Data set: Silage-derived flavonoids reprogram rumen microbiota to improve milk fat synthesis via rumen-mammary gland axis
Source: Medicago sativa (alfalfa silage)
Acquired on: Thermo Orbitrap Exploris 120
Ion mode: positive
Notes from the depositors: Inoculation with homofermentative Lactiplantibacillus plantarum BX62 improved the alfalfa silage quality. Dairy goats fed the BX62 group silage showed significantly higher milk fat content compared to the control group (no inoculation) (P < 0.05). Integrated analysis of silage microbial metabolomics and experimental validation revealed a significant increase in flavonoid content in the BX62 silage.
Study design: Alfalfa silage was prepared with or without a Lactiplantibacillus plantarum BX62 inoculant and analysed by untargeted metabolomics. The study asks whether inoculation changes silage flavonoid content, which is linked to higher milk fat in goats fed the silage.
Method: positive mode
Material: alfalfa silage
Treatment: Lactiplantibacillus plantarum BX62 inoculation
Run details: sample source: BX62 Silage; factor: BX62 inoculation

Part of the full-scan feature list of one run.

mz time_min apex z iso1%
333.060 3.41 5.7e6 1 20
233.117 3.41 3.6e6 1 18
247.169 3.41 2.3e6 - -
405.239 3.41 2.1e6 - -
378.194 3.41 1.7e6 - -
1113.544 3.41 1.5e6 1 65
323.183 3.42 7.1e6 1 14
253.141 3.42 6.1e6 1 12
385.199 3.42 2.4e6 - -
440.300 3.42 1.7e6 1 26
336.253 3.42 1.4e6 - -
293.211 3.42 7.5e6 1 19
394.257 3.42 5.1e6 1 20
476.301 3.42 3.5e6 1 30
372.274 3.42 1.7e6 - -
476.250 3.42 1.2e6 - -
209.117 3.43 7.6e6 1 12
287.091 3.43 7.1e6 1 17
265.083 3.43 5.2e6 1 13
269.174 3.43 4.5e6 - -
269.136 3.43 4.0e6 - -
483.147 3.43 2.2e6 - -
181.122 3.43 2.1e6 - -
244.154 3.43 2.0e6 - -
490.317 3.43 1.9e6 1 26
406.244 3.43 1.4e6 - -
945.505 3.44 5.5e6 1 49
173.132 3.44 2.4e6 - -
109.065 3.44 2.0e6 - -
135.117 3.44 6.3e6 1 12
606.257 3.44 3.4e6 1 35
976.419 3.44 2.5e6 1 51
787.171 3.44 1.8e6 1 44
343.223 3.44 1.8e6 - -
967.487 3.44 1.7e6 1 55
292.177 3.44 1.5e6 - -
421.331 3.44 1.2e6 - -
119.085 3.45 4.0e6 - -
109.101 3.45 3.2e6 - -
799.171 3.45 3.2e6 1 47
244.227 3.45 2.4e6 - -
292.190 3.45 1.8e6 - -
228.232 3.45 1.8e6 - -
287.237 3.45 1.8e6 - -
288.180 3.45 1.2e6 - -
423.162 3.45 1.2e6 - -
133.101 3.46 7.0e6 1 12
293.136 3.46 5.3e6 1 18
327.178 3.46 3.8e6 - -
398.269 3.46 3.7e6 - -
137.096 3.46 3.6e6 - -
350.200 3.46 2.3e6 - -
713.171 3.46 1.4e6 1 45
303.134 3.46 1.4e6 - -
434.256 3.46 1.3e6 - -
347.076 3.46 1.2e6 - -
85.076 3.46 9.5e6 - -
362.232 3.46 2.5e6 1 25
267.157 3.46 2.2e6 - -
663.266 3.46 1.7e6 - -
277.141 3.46 1.7e6 - -
478.266 3.46 1.6e6 - -
328.212 3.47 4.0e6 1 19
305.232 3.47 2.6e6 - -
237.148 3.48 3.5e6 1 17
527.155 3.48 8.1e6 1 29
444.332 3.48 4.7e6 1 27
1105.579 3.48 4.1e6 1 58
345.227 3.48 4.0e6 - -
354.263 3.48 3.9e6 1 23
414.285 3.48 3.0e6 1 26
329.102 3.48 2.6e6 - -
448.236 3.48 2.2e6 - -
293.172 3.49 8.2e6 1 15
466.264 3.49 8.0e6 1 28
235.169 3.49 4.1e6 1 15
487.194 3.49 1.9e6 - -
329.065 3.49 1.8e6 - -
392.228 3.49 1.7e6 - -
309.147 3.49 1.4e6 - -
350.290 3.50 2.0e6 - -
285.206 3.50 1.7e6 - -
193.122 3.50 7.0e6 1 15
246.170 3.50 5.7e6 - -
272.185 3.50 5.0e6 - -
165.127 3.50 1.8e6 - -
111.020 3.50 1.6e6 - -
1113.507 3.50 1.6e6 1 57
519.330 3.50 1.4e6 - -
479.261 3.51 9.3e6 1 29
360.238 3.51 4.9e6 - -
175.112 3.51 3.4e6 - -
353.157 3.51 3.4e6 1 14
311.183 3.51 3.2e6 - -
435.228 3.51 2.6e6 1 34
265.180 3.51 2.3e6 - -
315.048 3.52 5.3e6 - -
797.430 3.52 2.0e6 1 43
683.134 3.52 1.6e6 - -
543.241 3.52 1.6e6 - -
976.514 3.52 1.6e6 1 44
685.112 3.52 1.2e6 - -
819.413 3.52 4.4e6 1 50
959.525 3.52 3.2e6 1 56
277.200 3.52 2.2e6 - -
478.316 3.52 2.2e6 - -
299.092 3.52 1.8e6 - -
471.346 3.52 1.8e6 1 28
549.136 3.52 1.7e6 1 39
316.058 3.52 1.5e6 - -
981.462 3.52 1.3e6 - -
396.217 3.53 8.8e6 1 35
299.183 3.53 8.2e6 1 14
297.131 3.53 5.1e6 1 16
287.222 3.53 3.8e6 1 17
269.211 3.53 3.4e6 - -
381.167 3.53 2.2e6 - -
233.190 3.53 1.7e6 - -
313.106 3.53 1.4e6 - -
344.221 3.53 1.7e6 - -
430.280 3.53 1.3e6 - -
293.136 3.54 9.5e6 1 17
458.274 3.54 3.6e6 1 23
384.238 3.54 3.2e6 1 26
408.236 3.54 2.5e6 - -
274.201 3.54 2.3e6 - -
345.300 3.54 2.2e6 - -
241.180 3.54 1.7e6 - -
957.539 3.54 1.5e6 1 43
215.164 3.54 1.5e6 - -
281.135 3.54 1.4e6 - -
309.109 3.54 1.3e6 - -
981.507 3.54 1.3e6 1 78
296.183 3.54 1.3e6 - -
480.258 3.54 1.2e6 - -
363.311 3.55 5.0e6 1 22
256.190 3.55 2.6e6 - -
235.133 3.55 1.6e6 - -
260.258 3.55 1.5e6 - -
398.253 3.55 1.4e6 - -
368.242 3.55 1.3e6 - -
315.086 3.55 4.7e6 1 16
683.162 3.55 3.3e6 1 35
327.289 3.55 3.3e6 1 21
273.075 3.55 3.0e6 - -
364.234 3.55 1.3e6 - -
291.268 3.56 3.4e6 1 30
339.178 3.56 2.3e6 - -
338.268 3.56 1.7e6 - -
347.075 3.56 1.2e6 - -
401.266 3.56 1.2e6 - -
295.167 3.57 6.3e6 1 16
396.272 3.57 4.6e6 1 26
432.241 3.57 4.1e6 1 24
143.106 3.57 3.8e6 - -
309.279 3.57 3.6e6 - -
356.279 3.57 2.2e6 1 26
274.237 3.57 2.0e6 - -
262.238 3.57 1.6e6 - -
409.220 3.57 1.6e6 - -
536.233 3.57 1.3e6 - -
307.263 3.57 9.6e6 1 21
239.200 3.57 8.8e6 1 15
289.253 3.57 3.8e6 1 24
462.270 3.57 3.5e6 1 27
541.189 3.57 3.4e6 1 27
399.251 3.57 2.6e6 1 24
233.117 3.57 2.4e6 - -
249.185 3.57 2.3e6 - -
103.086 3.57 2.1e6 - -
424.270 3.57 2.1e6 - -
309.167 3.57 1.8e6 - -
135.117 3.57 1.6e6 - -
425.251 3.57 1.5e6 - -
416.384 3.57 1.4e6 - -
325.274 3.58 4.3e6 1 24
307.094 3.58 1.7e6 - -
372.274 3.58 1.7e6 - -
290.212 3.58 1.4e6 - -
337.199 3.59 2.6e6 - -
629.296 3.59 1.8e6 1 40
285.076 3.59 1.8e6 - -
205.122 3.59 1.4e6 - -
279.157 3.59 8.1e6 1 16
361.295 3.59 4.3e6 1 23
413.251 3.59 3.5e6 1 21
333.133 3.59 2.9e6 1 22
341.268 3.59 2.5e6 1 27
915.458 3.59 2.2e6 - -
286.046 3.59 2.0e6 - -
397.235 3.59 1.6e6 - -
302.196 3.59 1.5e6 - -
404.229 3.59 1.4e6 - -
456.332 3.59 1.4e6 - -
422.253 3.59 1.3e6 - -
323.258 3.60 5.4e6 1 21
269.173 3.60 4.6e6 - -
229.180 3.60 2.7e6 - -
805.434 3.60 2.7e6 1 50
519.307 3.60 2.0e6 1 38
